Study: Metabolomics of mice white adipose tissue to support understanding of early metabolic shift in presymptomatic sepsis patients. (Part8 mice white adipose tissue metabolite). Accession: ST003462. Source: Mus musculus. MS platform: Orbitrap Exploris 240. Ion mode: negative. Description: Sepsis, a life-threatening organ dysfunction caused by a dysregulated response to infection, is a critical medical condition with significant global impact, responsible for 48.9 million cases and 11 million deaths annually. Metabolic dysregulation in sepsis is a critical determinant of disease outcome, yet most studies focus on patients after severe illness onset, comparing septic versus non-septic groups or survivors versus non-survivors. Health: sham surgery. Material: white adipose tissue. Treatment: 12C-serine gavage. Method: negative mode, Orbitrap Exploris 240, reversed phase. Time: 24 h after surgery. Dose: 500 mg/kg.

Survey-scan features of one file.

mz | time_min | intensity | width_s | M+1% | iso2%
672.779 | 7.23 | 3.2e4 | 6 | - | -
417.851 | 7.23 | 3.0e4 | 10 | - | -
204.018 | 7.23 | 2.9e4 | 15 | - | -
481.793 | 7.23 | 2.7e4 | 13 | - | -
230.986 | 7.24 | 4.6e4 | 6 | - | -
294.982 | 7.24 | 3.8e4 | 3 | - | -
257.920 | 7.24 | 3.4e4 | 9 | - | -
480.774 | 7.24 | 2.6e4 | 26 | - | -
121.029 | 7.25 | 5.9e4 | 6 | - | -
167.108 | 7.25 | 5.8e4 | 3 | - | -
360.239 | 7.25 | 4.2e4 | 3 | - | -
519.779 | 7.25 | 3.0e4 | 58 | - | -
185.082 | 7.26 | 1.3e5 | 5 | - | -
249.032 | 7.26 | 9.7e4 | 3 | - | -
243.124 | 7.26 | 8.4e4 | 4 | - | -
305.013 | 7.26 | 4.2e4 | 3 | - | -
173.082 | 7.26 | 4.1e4 | 11 | - | -
322.941 | 7.27 | 6.6e4 | 3 | - | -
281.010 | 7.27 | 5.6e4 | 3 | - | -
289.906 | 7.27 | 4.5e4 | 3 | - | -
307.967 | 7.27 | 4.3e4 | 3 | - | -
332.020 | 7.29 | 1.1e5 | 3 | - | -
209.080 | 7.29 | 9.2e4 | 2 | - | -
287.022 | 7.29 | 7.3e4 | 3 | - | -
276.994 | 7.29 | 5.1e4 | 3 | - | -
224.028 | 7.29 | 5.1e4 | 4 | - | -
355.010 | 7.29 | 3.8e4 | 3 | - | -
171.066 | 7.29 | 3.1e4 | 20 | - | -
125.097 | 7.30 | 1.2e5 | 3 | - | -
329.927 | 7.30 | 1.2e5 | 3 | - | -
299.096 | 7.30 | 5.1e4 | 3 | - | -
225.025 | 7.30 | 4.1e4 | 3 | - | -
299.027 | 7.31 | 8.4e4 | 3 | - | -
155.071 | 7.31 | 5.7e4 | 2 | - | -
327.994 | 7.32 | 4.2e4 | 3 | - | -
362.031 | 7.33 | 6.0e4 | 3 | - | -
102.934 | 7.33 | 5.7e4 | 10 | - | -
255.070 | 7.33 | 5.7e4 | 3 | - | -
133.906 | 7.33 | 4.3e4 | 5 | - | -
247.136 | 7.33 | 4.2e4 | 3 | - | -
